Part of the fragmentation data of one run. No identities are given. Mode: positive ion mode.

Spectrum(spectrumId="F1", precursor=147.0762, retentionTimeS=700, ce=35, ms2={129.9510: 100})

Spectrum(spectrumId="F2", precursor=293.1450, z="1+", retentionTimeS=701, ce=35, ms2={129.9520: 8, 146.9810: 100, 275.1107: 4})

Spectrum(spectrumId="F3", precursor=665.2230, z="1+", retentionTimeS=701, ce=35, ms2={267.0540: 25, 339.3948: 22, 372.0558: 29, 442.4688: 11, 501.1894: 38, 519.0917: 100, 533.0485: 34, 534.2751: 8, 567.3249: 19})

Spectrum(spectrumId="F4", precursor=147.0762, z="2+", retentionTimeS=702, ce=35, ms2={129.9562: 100})

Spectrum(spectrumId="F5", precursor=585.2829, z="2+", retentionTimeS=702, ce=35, ms2={232.2655: 47, 303.3129: 100, 325.0107: 29, 422.0289: 41})

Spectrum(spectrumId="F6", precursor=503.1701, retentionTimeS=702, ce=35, ms2={323.1064: 13, 333.6913: 14, 338.8742: 68, 357.1165: 17, 467.4970: 100, 485.0002: 28, 494.1711: 35})

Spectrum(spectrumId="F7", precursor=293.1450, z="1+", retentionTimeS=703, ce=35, ms2={130.0246: 6, 146.9822: 100})

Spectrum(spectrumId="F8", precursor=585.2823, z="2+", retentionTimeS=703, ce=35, ms2={439.2711: 100, 487.0697: 49})

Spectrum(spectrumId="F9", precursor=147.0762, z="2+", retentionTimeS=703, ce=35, ms2={129.9475: 100})

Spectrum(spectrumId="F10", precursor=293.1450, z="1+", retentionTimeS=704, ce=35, ms2={132.1042: 11, 147.0226: 100, 148.0484: 47, 237.2418: 4, 249.2823: 8, 250.1229: 5, 264.1367: 10, 275.1332: 67, 276.0957: 10})

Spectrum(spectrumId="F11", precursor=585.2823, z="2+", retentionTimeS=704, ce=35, ms2={493.1405: 71, 523.9761: 100, 568.3107: 75})

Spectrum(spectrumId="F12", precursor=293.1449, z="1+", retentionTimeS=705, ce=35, ms2={129.9839: 6, 146.9709: 100})

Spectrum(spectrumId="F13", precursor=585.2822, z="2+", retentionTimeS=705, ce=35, ms2={567.9531: 100, 568.6812: 27})

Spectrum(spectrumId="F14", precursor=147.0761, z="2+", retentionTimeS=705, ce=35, ms2={129.9353: 100})

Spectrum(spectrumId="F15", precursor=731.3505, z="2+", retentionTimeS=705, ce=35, ms2={524.9912: 12, 580.3837: 43, 1305.3131: 100})

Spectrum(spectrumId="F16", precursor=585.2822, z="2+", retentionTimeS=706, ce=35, ms2={363.2443: 100})

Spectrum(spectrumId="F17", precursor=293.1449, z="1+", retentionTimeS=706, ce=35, ms2={130.0310: 7, 146.9711: 100})

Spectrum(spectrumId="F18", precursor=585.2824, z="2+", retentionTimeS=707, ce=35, ms2={323.3187: 77, 362.8320: 100})

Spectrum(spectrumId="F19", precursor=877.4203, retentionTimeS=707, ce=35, ms2={312.3969: 35, 507.9236: 100, 623.5632: 61, 858.7425: 15})

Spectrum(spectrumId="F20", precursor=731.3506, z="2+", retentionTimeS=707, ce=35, ms2={585.3107: 22, 595.2371: 22, 1171.7472: 100, 1177.3767: 22, 1340.7030: 86, 1430.9600: 88})

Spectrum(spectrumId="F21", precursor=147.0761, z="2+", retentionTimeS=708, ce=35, ms2={129.9942: 100})

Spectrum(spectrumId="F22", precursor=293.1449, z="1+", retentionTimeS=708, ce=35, ms2={129.9422: 6, 146.9760: 100})

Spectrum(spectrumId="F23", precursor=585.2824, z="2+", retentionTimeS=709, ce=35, ms2={423.4856: 37, 486.9620: 17, 567.0774: 100})

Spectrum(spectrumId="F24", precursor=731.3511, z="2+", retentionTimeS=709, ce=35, ms2={594.7298: 19, 836.7291: 88, 1071.6987: 45, 1328.4636: 100, 1348.1414: 26})

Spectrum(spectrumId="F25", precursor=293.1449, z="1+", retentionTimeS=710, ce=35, ms2={130.0323: 7, 146.9669: 100})

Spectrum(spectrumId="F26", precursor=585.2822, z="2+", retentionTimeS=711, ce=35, ms2={470.3389: 100})

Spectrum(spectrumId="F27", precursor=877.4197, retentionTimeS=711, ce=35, ms2={568.6088: 100})

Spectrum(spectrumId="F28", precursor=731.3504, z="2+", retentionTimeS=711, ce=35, ms2={712.3445: 100, 909.3533: 60, 1426.0487: 76})

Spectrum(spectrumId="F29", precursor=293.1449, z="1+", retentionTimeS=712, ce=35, ms2={130.0482: 7, 146.9865: 100})

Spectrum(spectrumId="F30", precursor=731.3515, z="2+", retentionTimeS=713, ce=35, ms2={544.9687: 100})

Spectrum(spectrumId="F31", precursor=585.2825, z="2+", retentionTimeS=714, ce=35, ms2={1130.8303: 100})

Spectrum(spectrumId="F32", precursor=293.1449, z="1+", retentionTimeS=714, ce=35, ms2={130.0344: 6, 146.9844: 100})

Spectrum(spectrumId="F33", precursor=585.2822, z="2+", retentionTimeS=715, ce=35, ms2={411.6619: 100, 487.0425: 51})

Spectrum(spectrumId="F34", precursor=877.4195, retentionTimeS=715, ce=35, ms2={635.2759: 100})

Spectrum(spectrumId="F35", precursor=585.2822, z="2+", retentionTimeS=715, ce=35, ms2={487.1168: 100})

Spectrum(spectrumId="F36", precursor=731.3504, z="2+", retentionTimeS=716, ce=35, ms2={897.9197: 72, 1132.9935: 100})

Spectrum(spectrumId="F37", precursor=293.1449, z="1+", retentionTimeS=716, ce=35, ms2={130.0535: 6, 146.9855: 100})

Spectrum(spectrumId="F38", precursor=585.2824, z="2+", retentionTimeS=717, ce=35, ms2={549.1663: 100, 567.0876: 64})

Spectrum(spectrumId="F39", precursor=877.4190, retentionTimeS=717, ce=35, ms2={745.9611: 100, 833.8953: 61})

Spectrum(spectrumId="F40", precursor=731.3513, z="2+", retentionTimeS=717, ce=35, ms2={1045.8693: 23, 1070.7290: 68, 1220.1017: 100, 1362.0819: 37})

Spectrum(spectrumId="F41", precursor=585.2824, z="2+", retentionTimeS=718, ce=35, ms2={267.3708: 100, 393.5582: 62, 487.2602: 18})

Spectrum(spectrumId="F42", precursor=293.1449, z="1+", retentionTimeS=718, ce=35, ms2={129.9641: 6, 147.0222: 100})

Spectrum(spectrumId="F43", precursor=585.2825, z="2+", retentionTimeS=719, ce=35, ms2={568.3138: 100})

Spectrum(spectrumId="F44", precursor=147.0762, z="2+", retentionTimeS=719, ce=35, ms2={130.0166: 100})

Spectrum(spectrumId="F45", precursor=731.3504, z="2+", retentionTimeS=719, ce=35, ms2={585.3434: 16, 970.9820: 100, 1022.8674: 26, 1453.5482: 18})

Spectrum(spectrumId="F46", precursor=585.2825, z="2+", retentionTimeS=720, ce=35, ms2={165.9577: 100})

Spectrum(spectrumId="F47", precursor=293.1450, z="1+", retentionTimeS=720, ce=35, ms2={130.0122: 7, 147.1051: 100})

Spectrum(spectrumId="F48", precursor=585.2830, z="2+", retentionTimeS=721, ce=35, ms2={452.1214: 76, 492.7741: 30, 919.4069: 100})

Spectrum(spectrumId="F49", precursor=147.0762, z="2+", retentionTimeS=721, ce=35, ms2={129.9668: 100})

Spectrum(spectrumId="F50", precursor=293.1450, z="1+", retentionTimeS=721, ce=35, ms2={130.0500: 5, 131.1551: 7, 147.0321: 100, 148.0744: 61, 187.9435: 4, 276.2012: 7, 277.0634: 10})

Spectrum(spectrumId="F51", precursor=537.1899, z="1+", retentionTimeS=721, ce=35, ms2={270.3359: 65, 298.7150: 91, 439.1463: 35, 477.0307: 66, 519.2576: 100})

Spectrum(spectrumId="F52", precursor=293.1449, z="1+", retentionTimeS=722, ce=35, ms2={130.0720: 6, 146.9930: 100})

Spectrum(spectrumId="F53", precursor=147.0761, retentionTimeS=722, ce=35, ms2={129.9596: 100})

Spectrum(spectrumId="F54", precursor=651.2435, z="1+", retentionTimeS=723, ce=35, ms2={553.1434: 100, 632.7872: 14})

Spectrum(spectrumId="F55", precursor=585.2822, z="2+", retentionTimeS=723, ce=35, ms2={341.2078: 36, 367.4094: 19, 374.9059: 48, 405.5995: 39, 423.1020: 19, 438.1568: 40, 503.4967: 71, 550.3925: 62, 829.6981: 100})

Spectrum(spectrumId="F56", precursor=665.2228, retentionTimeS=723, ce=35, ms2={519.3577: 30, 646.9485: 100})

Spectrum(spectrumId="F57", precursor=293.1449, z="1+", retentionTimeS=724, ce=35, ms2={130.0529: 7, 147.0473: 100})

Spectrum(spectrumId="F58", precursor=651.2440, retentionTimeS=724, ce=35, ms2={504.8798: 48, 539.4908: 69, 553.2299: 100, 633.4167: 66})

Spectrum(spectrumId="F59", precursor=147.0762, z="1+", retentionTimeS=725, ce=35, ms2={129.9624: 100})

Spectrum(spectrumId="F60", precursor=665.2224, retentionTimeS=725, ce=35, ms2={664.5394: 100})

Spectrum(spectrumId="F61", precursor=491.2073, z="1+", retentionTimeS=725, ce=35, ms2={147.0278: 100, 148.0123: 92, 149.1635: 26, 268.2866: 9, 342.8738: 8, 344.0330: 22, 345.1453: 19, 361.0844: 11, 362.1218: 20, 378.0030: 16, 379.1269: 11, 399.2469: 5, 455.3752: 5, 473.3760: 44})

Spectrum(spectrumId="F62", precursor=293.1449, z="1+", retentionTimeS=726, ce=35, ms2={129.9291: 6, 146.9834: 100, 202.1172: 6})

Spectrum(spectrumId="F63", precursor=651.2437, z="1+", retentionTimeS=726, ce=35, ms2={325.0453: 60, 392.3530: 57, 427.1495: 17, 455.1190: 84, 468.3531: 20, 504.2231: 38, 509.0501: 100, 552.2877: 14, 585.8779: 29})

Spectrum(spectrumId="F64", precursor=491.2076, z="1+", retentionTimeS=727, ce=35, ms2={146.9317: 75, 148.0487: 100, 149.0226: 40, 328.0692: 6, 344.1852: 17, 345.1922: 13, 360.0988: 5, 361.3115: 30, 362.1581: 6, 378.3319: 8, 379.1266: 35, 380.1954: 9, 419.1914: 5, 455.3059: 6, 472.9525: 17})

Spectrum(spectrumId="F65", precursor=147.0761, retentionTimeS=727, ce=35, ms2={129.9358: 100})

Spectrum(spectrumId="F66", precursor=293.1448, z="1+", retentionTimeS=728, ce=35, ms2={146.9753: 56, 202.1012: 100, 275.2300: 6})

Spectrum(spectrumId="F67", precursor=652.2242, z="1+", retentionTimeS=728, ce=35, ms2={253.1190: 6, 271.0069: 6, 286.8777: 5, 288.6929: 60, 306.8024: 7, 324.9977: 100, 433.4031: 8, 468.7300: 5, 471.9204: 14, 486.1174: 10, 486.8145: 37, 503.5880: 4, 504.6021: 10, 552.9390: 6, 633.5511: 6, 634.4313: 18})

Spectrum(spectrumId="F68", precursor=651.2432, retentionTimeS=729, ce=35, ms2={307.0574: 11, 321.1462: 24, 369.2578: 7, 409.2328: 8, 417.1596: 23, 465.1651: 18, 504.0491: 100, 505.3762: 18, 513.3410: 21, 521.3753: 17, 553.0672: 82, 559.1595: 13, 589.8137: 9, 590.7310: 9, 606.5527: 17, 632.8549: 30})

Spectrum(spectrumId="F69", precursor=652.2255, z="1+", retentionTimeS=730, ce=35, ms2={240.9771: 5, 258.8876: 14, 270.9801: 12, 288.2735: 15, 289.0060: 54, 305.9581: 4, 306.9619: 11, 324.2161: 4, 324.8761: 100, 343.1402: 7, 468.7277: 6, 471.9838: 20, 486.2369: 17, 486.9706: 47, 505.3444: 9, 514.4611: 4, 591.4324: 6, 634.0888: 6})

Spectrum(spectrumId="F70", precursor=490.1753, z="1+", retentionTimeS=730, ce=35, ms2={147.9680: 100, 360.1232: 30, 361.2327: 9, 378.0630: 40, 379.2213: 9})

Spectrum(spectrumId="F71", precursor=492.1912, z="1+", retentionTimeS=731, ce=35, ms2={147.9783: 100, 183.0328: 10})

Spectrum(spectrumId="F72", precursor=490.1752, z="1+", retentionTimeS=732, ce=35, ms2={148.0644: 100, 264.0932: 6, 360.1300: 70, 361.2009: 12, 378.0598: 73, 379.1013: 16})

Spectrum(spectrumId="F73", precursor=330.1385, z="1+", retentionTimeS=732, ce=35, ms2={130.0424: 6, 148.0840: 100, 210.1687: 7, 239.0670: 19, 312.1944: 20})

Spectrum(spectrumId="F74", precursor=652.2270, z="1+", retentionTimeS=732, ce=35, ms2={253.1118: 7, 258.9115: 7, 271.0080: 14, 288.0935: 8, 288.8782: 61, 306.2973: 4, 307.1920: 6, 324.8900: 100, 342.9641: 12, 468.7126: 6, 471.5021: 7, 472.2082: 15, 486.8821: 45, 490.1285: 11, 504.5755: 15, 505.3804: 5, 562.1135: 8, 634.1166: 5})

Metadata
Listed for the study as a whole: Petroselinum crispum, blank sample
Acquired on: LTQ-FT (Thermo Fisher Scientific)
This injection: tissue: root; cultivar: Paramount; organism: Petroselinum crispum; treatment: cultivation shelf grown, 34S labeled
Dataset: LC-MS analysis of parsley
